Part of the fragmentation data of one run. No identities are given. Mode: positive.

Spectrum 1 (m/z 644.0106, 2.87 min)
644.0107 999
642.0186 40
641.5037 104
641.0003 356
603.0253 38
602.0195 72
574.3395 15
563.5377 18
518.0089 20
458.8738 16
449.0382 19
361.9781 18
318.9023 24
174.9801 17

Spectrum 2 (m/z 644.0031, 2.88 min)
641.5098 773
641.0153 669
639.9688 295
619.9653 374
603.0267 330
602.0236 877
601.9806 365
583.0131 304
582.0225 417
548.3156 287
477.9849 999
469.8620 278
333.0207 295
308.8228 252

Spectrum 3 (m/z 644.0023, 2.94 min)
641.0041 999
631.5172 91
602.0301 338
591.0054 95
582.0284 103
480.7373 110
393.9985 103
291.1135 129
286.9332 91
271.0362 91
270.2092 106
209.9451 95
137.9117 91
102.0212 103

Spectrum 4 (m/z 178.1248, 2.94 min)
178.1237 999
172.9550 55
159.0805 102
155.9739 95
154.9486 85
136.9292 119
132.0701 68
120.0496 61
119.0488 293
105.0473 89
84.9602 72

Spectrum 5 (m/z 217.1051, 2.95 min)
217.1041 999
201.1028 103
195.0179 90
194.9436 148
176.9476 55
152.9537 107
146.1228 141
139.1151 121
133.0073 72

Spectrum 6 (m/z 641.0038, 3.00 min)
602.0228 999
583.3295 627
582.0469 674
582.0129 813
560.9862 627
542.0092 720
446.3623 581
414.9510 627
370.8851 581
342.1580 674
291.9018 743
287.9349 674
227.9593 558
221.0069 627

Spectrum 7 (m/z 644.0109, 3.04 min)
644.0154 999
641.5184 231
641.2994 97
641.0041 298
631.0004 91
619.9758 97
602.0258 295
583.3066 78
404.4147 113
347.2034 75
323.2221 78
305.0550 81
296.9413 113
269.9331 75

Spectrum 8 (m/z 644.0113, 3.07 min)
644.0099 999
642.0048 105
641.5046 111
641.0060 311
635.1987 63
623.0074 57
603.0221 57
602.0221 194
593.0798 75
553.8284 61
411.0907 57
374.9485 89
301.3343 65
219.0271 59

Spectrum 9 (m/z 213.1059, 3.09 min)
213.1087 999
195.1274 103
131.9337 137
129.9925 68
125.9891 198
111.0395 106
84.9601 103

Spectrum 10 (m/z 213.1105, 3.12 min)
213.1109 999
189.9755 73
143.0307 102
135.1185 63
132.9413 89
131.9291 86
129.0193 76
125.9873 185
84.9636 63

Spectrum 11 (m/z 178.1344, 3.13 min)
155.9704 320
152.9553 280
147.0036 307
136.9280 613
135.9546 426
130.9977 213
119.0484 999

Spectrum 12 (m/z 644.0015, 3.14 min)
641.0074 999
640.9485 217
602.0191 754
540.0505 238
519.9791 183
488.6937 170
368.8037 183
334.0587 170
322.7876 170
288.8342 197
263.9082 177
254.9225 170
246.9243 177
226.9122 177

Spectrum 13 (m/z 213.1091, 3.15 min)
213.1122 999
211.0991 48
195.1389 137
182.9181 60
159.1189 92
147.0768 81
133.0727 113
132.8882 122
99.0452 131
84.9579 86

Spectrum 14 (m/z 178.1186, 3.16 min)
172.9445 263
172.9219 296
154.9370 231
151.1042 362
145.9420 296
133.0438 252
131.0024 472
130.9854 231
119.0493 999
118.9181 252

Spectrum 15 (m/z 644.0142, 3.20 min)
644.0091 999
641.0064 516
622.0562 60
602.0289 228
569.4016 62
553.9260 52
530.0482 44
526.9943 56
525.9137 46
500.9896 54
455.9851 44
448.9860 48
351.9698 48
308.8320 48

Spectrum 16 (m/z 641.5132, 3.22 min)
641.5067 999
637.9624 447
602.0263 656
594.8821 402
540.9222 447
441.1429 462
432.4797 715
384.8081 596
373.9990 402
330.7348 551
235.1752 626
191.9663 432
95.0483 551
82.9454 447

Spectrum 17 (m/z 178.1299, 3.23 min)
160.0834 123
159.1194 112
155.9331 240
136.0235 123
133.0197 167
119.0490 999
117.9557 134
92.9441 117
91.0520 112

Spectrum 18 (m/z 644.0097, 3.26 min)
644.0067 999
642.0082 152
641.4944 161
640.9985 351
613.1677 125
602.0259 253
583.4344 70
576.9929 72
575.0363 70
541.3217 75
455.9877 120
451.5158 79
310.9630 77
254.9557 75

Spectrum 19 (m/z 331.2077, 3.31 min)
331.2083 999
329.1902 102
329.1515 26
329.0300 13
310.8558 14
263.0655 13
259.0233 20
244.1062 12
235.1352 15
232.2950 17
225.1642 14
180.9854 25
120.9965 17
98.9777 13

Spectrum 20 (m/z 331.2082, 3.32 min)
331.2098 999
329.1958 156
305.3696 23
272.9702 25
249.9116 14
239.2329 19
236.9051 24
227.2006 19
220.0102 20
215.0180 17
207.9660 12
160.9018 15
101.9770 21
84.9596 16

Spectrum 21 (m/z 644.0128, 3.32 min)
644.0047 999
641.4949 75
641.0106 159
640.9502 90
612.3734 105
492.1178 117
482.9728 108
477.0512 96
393.9660 78
245.9408 72
202.0451 81
178.8885 75
140.9985 99
136.9195 90

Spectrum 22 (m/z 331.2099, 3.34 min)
331.2091 999
329.1934 163
297.2071 15
297.0379 23
291.0376 30
227.0435 23
221.1852 21
209.8627 19
167.0425 15
156.8839 27
147.9349 22
95.0094 22
81.0664 23

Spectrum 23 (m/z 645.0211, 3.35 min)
645.0264 999
642.3063 506
641.0007 380
562.0214 408
503.4142 324
480.7917 295
471.8802 281
452.9257 352
443.9859 281
253.9845 281
249.9507 324
214.9384 309
207.9604 380
188.9240 338

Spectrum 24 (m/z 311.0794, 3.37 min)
311.0826 999
309.1328 111
295.1402 111
291.8962 87
269.0558 164
248.8841 111
237.0940 94
236.9458 97
236.0220 90
157.0821 137
157.0458 101
156.0774 205
156.0430 87
147.0790 131

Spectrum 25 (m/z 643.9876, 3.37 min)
642.0077 371
641.0005 999
603.0092 464
602.0221 485
594.2108 314
581.9437 236
537.4892 250
436.9829 221
359.0756 236
351.9461 207
329.9986 221
304.9585 293
241.9452 207
230.9244 285

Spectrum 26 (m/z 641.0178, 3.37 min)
625.0397 239
622.0339 265
603.0256 290
602.0341 999
576.7772 239
539.1710 256
454.2354 248
342.9348 231
332.9442 231
293.1016 239
236.9327 213
219.0572 213
216.9658 265
209.1076 358

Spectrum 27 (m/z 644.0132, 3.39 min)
644.0103 999
641.5128 78
641.0043 344
602.0254 104
582.5802 74
562.0254 71
557.0848 56
451.1232 69
429.0010 74
423.1784 58
423.0132 61
311.8762 58
282.9732 71
199.1007 63

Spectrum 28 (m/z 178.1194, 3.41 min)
160.9731 152
154.0639 123
153.9381 311
150.8928 181
135.9271 195
119.0496 999
91.0519 203
84.0613 239

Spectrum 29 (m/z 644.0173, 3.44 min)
644.0086 999
642.0043 47
641.0016 336
623.0330 37
602.0267 171
568.3779 37
479.0190 35
431.8690 66
394.9647 34
387.0647 52
374.9404 40
370.9319 40
337.2141 40
330.9658 46

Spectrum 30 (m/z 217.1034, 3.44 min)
217.1017 999
215.0519 76
199.1371 93
193.0075 83
192.9099 79
176.9447 89
169.9531 53
149.0439 66
133.9283 146
132.9453 132
81.0355 86

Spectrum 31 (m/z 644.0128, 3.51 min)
644.0087 999
641.4956 116
640.9973 413
602.0191 123
586.0693 67
582.0229 114
526.9122 65
379.9427 80
359.8910 78
359.3766 78
351.9661 72
345.0431 69
262.8869 65
238.0759 69

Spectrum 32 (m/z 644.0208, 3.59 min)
644.0115 999
641.3522 57
641.0094 213
639.9672 89
633.0219 95
602.0187 97
486.8791 75
437.0711 71
408.8994 55
349.8270 99
340.8662 65
246.9694 55
231.1172 87
222.9111 55

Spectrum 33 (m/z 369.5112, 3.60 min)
352.8624 457
350.0085 999
349.0137 830
348.9808 830
340.0020 559
290.9765 779
288.6895 576
273.1298 559
271.9278 559
239.9457 542
229.9196 559
228.1818 643
186.9722 525
123.0762 491

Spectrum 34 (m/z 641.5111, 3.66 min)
634.7908 344
617.0502 301
602.0219 999
580.0349 344
578.9022 398
523.9296 398
480.9962 398
454.9739 365
415.9882 290
373.0588 333
311.0275 290
199.1302 451
171.9463 301
142.0285 483

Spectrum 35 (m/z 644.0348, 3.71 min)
641.5099 901
640.9954 999
613.9608 255
602.0189 646
551.1474 264
518.0037 353
380.8396 264
338.9493 255
311.1559 255
282.0679 274
245.9007 264
210.9207 294
194.9222 314
141.1125 392

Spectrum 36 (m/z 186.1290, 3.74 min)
181.1253 98
175.0257 58
164.1232 55
163.1158 999
145.1043 359
139.9876 67
128.9521 102
127.0971 159
120.9418 58
99.0593 71
97.0482 49
89.9364 55
83.0868 58
75.0283 122

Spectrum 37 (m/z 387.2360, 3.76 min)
387.2338 999
385.2886 79
368.2760 72
367.0631 103
357.1602 93
340.0243 90
327.0725 107
326.4021 107
318.9766 69
277.8320 93
274.0398 110
254.8131 79
239.9495 90
80.9473 121

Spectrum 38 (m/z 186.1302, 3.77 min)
186.1293 233
182.1238 99
181.1300 160
163.9413 92
163.1146 999
162.0811 89
162.0024 68
145.1043 630
143.9625 84
135.0748 65
127.0933 340
126.9711 99
93.0350 97
80.0183 86

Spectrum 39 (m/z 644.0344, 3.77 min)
640.9951 999
603.0759 339
602.0172 721
585.0128 278
456.0017 460
428.0287 278
381.3771 356
350.9487 261
313.0251 287
311.2242 261
292.9289 261
234.9029 278
218.0022 261
139.0154 287

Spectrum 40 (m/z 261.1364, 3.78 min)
242.2061 367
239.1244 367
229.0365 530
220.9370 591
205.0379 550
200.8049 530
192.9625 367
180.0951 999
173.9500 979
136.9181 530
121.0633 428
120.9820 877

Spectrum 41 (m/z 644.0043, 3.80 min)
644.0062 999
641.5182 96
641.3820 45
641.0020 193
602.0144 109
601.5456 45
589.9874 38
546.4698 47
493.7026 50
481.0851 42
343.7703 39
328.8297 50
244.0930 41
189.0448 36

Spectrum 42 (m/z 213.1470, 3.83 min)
213.1453 999
195.1189 62
190.9694 65
188.9365 65
186.9275 65
179.1385 49
170.1923 107
149.9415 70
149.0485 70
136.9352 47
131.9258 60
97.9935 86
95.0467 70
84.9583 49

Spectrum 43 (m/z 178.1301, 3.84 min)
140.9211 304
126.9624 304
119.0500 999

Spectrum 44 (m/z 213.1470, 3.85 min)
213.1466 999
195.1311 50
189.9969 61
170.1204 42
149.9433 64
142.9763 44
135.1194 114
132.9287 57
131.9297 96
125.9900 44
121.1004 46
84.9585 217

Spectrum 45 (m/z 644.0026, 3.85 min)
640.9966 915
638.0039 999
602.0274 749
572.4979 895
549.7532 770
542.8860 874
466.0576 811
420.9401 853
413.9825 603
391.9865 541
308.9907 624
288.7953 541
260.9715 603
145.1054 603

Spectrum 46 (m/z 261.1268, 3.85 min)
259.1069 619
228.0037 579
222.0334 360
221.0783 399
220.9984 340
182.9830 380
171.0307 999
162.9185 340
161.1011 639
156.9991 459
114.9484 639

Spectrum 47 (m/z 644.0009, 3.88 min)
644.0067 999
642.4832 38
641.0067 230
602.0153 73
598.0241 52
592.7872 41
580.9559 39
579.9127 46
578.9814 35
554.8815 54
485.3247 53
371.0124 56
338.7642 44
331.2180 50

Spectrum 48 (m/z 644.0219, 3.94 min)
641.0062 999
639.7069 290
629.0751 280
602.0239 310
600.8652 280
481.7759 290
461.9287 280
456.9902 270
395.7806 330
393.9661 470
388.8857 330
331.9557 280
279.9482 290
251.1261 280

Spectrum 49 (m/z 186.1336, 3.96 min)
186.1333 268
181.1242 140
181.0103 91
163.1147 999
146.1131 97
145.1031 427
143.9797 77
143.9575 122
131.9706 105
127.0931 356
119.0839 77
118.9476 105
89.0402 77
75.0257 230

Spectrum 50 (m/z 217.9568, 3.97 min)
196.9867 512
195.9312 692
192.9673 410
175.9111 666
172.9493 563
159.9672 614
159.9363 435
136.9252 435
135.1160 461
102.0617 999

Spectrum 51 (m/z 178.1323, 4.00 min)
175.0737 202
155.1409 202
151.0185 369
140.9967 309
136.9554 285
120.0524 285
119.0499 999
91.0542 238

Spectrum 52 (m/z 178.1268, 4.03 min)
178.1233 999
172.9594 104
136.9309 91
132.0658 48
120.0529 85
119.0467 152
91.0552 118

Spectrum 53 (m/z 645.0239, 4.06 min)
641.5082 885
603.9766 613
601.0604 567
583.6997 545
578.9509 500
555.9931 590
536.9029 704
534.0421 636
465.1658 999
420.8533 545
318.9014 772
308.0293 545
233.9791 613
232.0130 500

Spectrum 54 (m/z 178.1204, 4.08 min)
178.1227 999
175.0311 64
159.0070 73
141.0009 49
136.9269 98
119.0490 211
91.0547 140

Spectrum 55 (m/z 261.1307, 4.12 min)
261.1312 999
242.9964 52
234.0912 88
213.2605 180
209.0257 88
203.1030 111
182.0394 65
181.1166 111
159.1116 69
109.1084 92
108.9523 105

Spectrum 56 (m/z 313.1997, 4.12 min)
313.2002 999
311.2301 80
311.1765 112
297.1375 115
289.8335 86
272.8962 70
272.0827 80
271.1563 83
268.0959 70
251.8580 83
225.1228 86
223.0575 70
223.0244 70
179.1039 77

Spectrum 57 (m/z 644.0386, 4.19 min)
642.0126 577
641.6129 577
602.0267 999
600.9778 600
586.3395 644
561.9190 577
554.9706 644
536.9165 688
494.4269 866
380.0244 688
315.0250 822
185.0974 577
173.9331 577
139.0137 711

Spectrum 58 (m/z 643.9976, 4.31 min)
641.4907 894
622.0317 631
561.6097 789
520.0106 710
514.9088 999
384.2650 605
297.9564 736
279.9808 999
258.9334 684
250.0901 605
228.9544 657
173.1012 762
150.9933 657
99.9880 631

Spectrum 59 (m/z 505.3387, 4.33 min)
505.3341 999
471.1302 77
464.1069 135
455.1818 95
413.0426 123
367.7828 58
351.8780 71
341.8643 86
305.1367 74
258.8189 74
239.0963 86
236.1020 68
177.0558 61
89.0595 92

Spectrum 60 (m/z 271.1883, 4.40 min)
271.1871 999
267.0028 63
260.0833 58
249.8905 63
248.9032 100
246.9154 75
230.2057 63
151.1440 73
144.9616 55
123.0921 55
120.9629 78
102.9953 58
98.9822 60
82.0231 73

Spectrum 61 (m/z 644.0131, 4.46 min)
644.0134 999
641.5179 112
641.0049 278
629.2260 89
601.9861 159
569.4985 76
541.1533 99
514.9865 96
513.0428 83
478.7801 76
432.2039 93
303.8450 83
245.8793 93
131.0772 106

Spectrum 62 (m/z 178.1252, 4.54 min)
178.1239 999
158.9642 70
155.9716 72
154.9333 89
152.9547 109
128.9484 117
119.0489 506
118.9204 56
116.0698 75
97.9930 58

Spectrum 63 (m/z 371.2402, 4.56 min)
371.2389 999
349.0013 213
333.1685 77
324.9309 97
319.8518 64
318.0008 62
276.8502 97
227.9258 54
227.1027 66
196.8569 50
168.9869 48
155.9729 48
121.0661 50
120.9788 52

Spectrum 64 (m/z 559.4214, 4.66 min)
559.4245 415
557.3943 254
543.4047 389
542.4062 381
541.3955 999
537.1648 237
519.0350 322
480.9493 373
356.7825 305
349.2589 339
291.2209 279
175.1411 330
136.9278 229
117.0862 356

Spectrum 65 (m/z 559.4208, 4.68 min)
559.4284 539
541.3958 882
529.1867 245
515.1147 245
506.8760 304
386.9424 284
291.2159 607
233.1689 235
224.9149 274
212.0155 323
202.8973 235
202.7678 255
175.1306 509
117.0890 999

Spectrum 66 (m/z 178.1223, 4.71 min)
178.1246 999
154.9408 33
153.9354 40
128.9585 63
119.0474 81
105.0695 56
98.0695 36
91.0564 115

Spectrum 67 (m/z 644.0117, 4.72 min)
644.0090 999
641.0417 94
640.9954 112
622.9803 83
602.0212 131
546.3864 70
468.8794 78
435.9785 70
412.9717 80
309.1184 70
300.9508 102
276.9877 75
123.0790 75
112.9991 64

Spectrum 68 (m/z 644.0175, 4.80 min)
644.0115 999
641.4980 100
641.0038 73
595.0345 91
578.0571 108
518.0083 79
421.0390 111
349.1793 108
339.1706 73
300.9719 94
281.0181 94
179.0178 91
156.9935 105
133.9748 76

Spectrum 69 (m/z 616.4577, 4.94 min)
540.0082 523
477.9933 660
413.9809 533
311.9491 490
287.9485 490
269.9381 463
267.9397 603
248.9166 580
247.9324 680
246.9213 493
245.9370 999
229.9191 546
227.9262 456
225.9338 650

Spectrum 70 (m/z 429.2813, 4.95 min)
429.2842 999
427.3057 122
411.1821 95
387.2328 245
367.0998 61
336.9837 68
320.1653 133
311.0844 54
257.1887 102
209.0822 75
189.0322 61
177.9397 68
170.0380 58

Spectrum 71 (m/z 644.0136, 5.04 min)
644.0121 999
641.3043 62
640.9963 71
586.8152 77
561.8364 59
444.6968 85
388.0074 59
343.8445 103
287.2114 97
285.3393 53
164.9314 71
162.9957 80
140.9824 68
122.9920 80

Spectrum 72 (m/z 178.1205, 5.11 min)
178.1227 999
159.9365 50
146.9834 46
141.0020 59
119.0487 104
91.0532 43
88.8790 33

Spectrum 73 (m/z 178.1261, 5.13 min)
160.0783 326
149.0878 285
136.9163 265
119.0479 999
117.0667 245

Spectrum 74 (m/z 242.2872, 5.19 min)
242.2844 999
221.0076 22
94.0671 45
85.1017 113

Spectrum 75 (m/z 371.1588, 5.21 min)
371.1607 595
369.2577 359
349.0036 999
343.0111 303
328.9982 415
289.9183 258
251.9011 314
246.0202 326
244.9358 370
232.1208 393
197.0482 281
163.0248 247
124.0797 438
120.9791 270

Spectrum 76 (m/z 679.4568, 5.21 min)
679.4612 999
677.6345 68
658.9500 66
646.2300 68
636.6157 66
621.9931 66
620.0630 103
589.0198 96
568.0137 93
533.0288 66
453.0915 103
397.9523 81
236.0255 73
145.0092 78

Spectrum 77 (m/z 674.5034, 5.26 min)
674.5103 999
634.7107 218
622.7020 159
569.0900 172
477.0213 232
444.2531 185
407.2898 172
385.1185 159
377.2144 212
371.1686 179
258.0266 199
234.1687 179
233.1731 344
193.0498 159

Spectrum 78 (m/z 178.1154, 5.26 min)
158.9671 196
119.0491 999
115.9943 137
91.0560 358

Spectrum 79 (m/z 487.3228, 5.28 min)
487.3261 999
481.9531 105
463.0348 76
426.9743 69
401.2313 59
383.0048 76
367.1804 59
367.0858 73
352.8320 69
307.8969 59
250.9036 79
245.0122 89
237.0599 69
80.9492 59

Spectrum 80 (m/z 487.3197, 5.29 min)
487.3263 999
465.1233 82
459.5402 108
445.2693 85
442.1917 65
440.9907 51
440.1107 45
436.5084 65
401.1628 45
356.8995 59
352.7086 48
160.9613 54
139.0767 99

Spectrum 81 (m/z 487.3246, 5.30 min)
487.3192 999
467.0449 66
460.1208 47
447.2415 55
431.2538 72
410.8061 66
375.1628 58
374.7867 44
372.9809 72
361.0672 61
319.0672 69
232.9329 75
120.0835 66
99.9884 110

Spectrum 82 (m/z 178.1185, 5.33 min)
155.9739 213
154.9421 191
140.9560 478
136.9352 298
135.9238 202
126.9652 234
119.0512 999
91.0541 234

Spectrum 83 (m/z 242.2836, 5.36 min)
242.2860 999
221.1091 29
200.1236 38
149.1275 41
125.0595 30
80.9499 31

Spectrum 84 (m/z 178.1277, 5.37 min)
154.9398 281
150.9787 320
143.0028 204
140.9472 271
135.9233 233
119.0473 999

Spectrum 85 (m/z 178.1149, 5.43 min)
172.9453 361
154.9386 118
146.9640 277
135.9427 146
119.0488 999
116.0556 132

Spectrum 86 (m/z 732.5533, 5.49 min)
715.5283 523
664.9857 571
643.9965 476
611.0570 999
610.2911 452
578.5657 642
539.0061 500
480.7317 476
471.0367 595
407.0588 500
396.8819 452
254.0483 761
181.0053 500
169.0261 547

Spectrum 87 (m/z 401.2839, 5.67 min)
401.2883 999
399.2467 84
378.0039 166
347.0056 95
311.9438 98
285.0759 73
239.1438 79
233.0432 68
228.1057 109
124.1189 71
120.0384 68
117.9680 98
116.9686 68
115.9571 171

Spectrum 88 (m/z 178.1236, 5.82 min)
178.1243 999
172.9512 37
154.9383 43
135.9671 47
119.0491 209

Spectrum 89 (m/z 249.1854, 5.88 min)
249.1871 999
240.9062 48
206.8203 78
198.0108 81
194.1258 54
193.1258 205

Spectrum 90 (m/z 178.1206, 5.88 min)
178.1223 999
119.0468 288

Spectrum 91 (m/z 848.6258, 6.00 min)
848.6201 764
829.1211 705
782.0227 676
778.9242 705
769.0425 999
696.4463 793
570.1435 588
555.1682 558
453.1485 676
440.0149 764
293.1583 735
176.1368 646
175.1317 793
117.0912 676

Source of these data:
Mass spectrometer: maXis
Study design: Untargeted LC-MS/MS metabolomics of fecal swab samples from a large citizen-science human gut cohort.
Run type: blank
Study: AmericanGut3K dataset
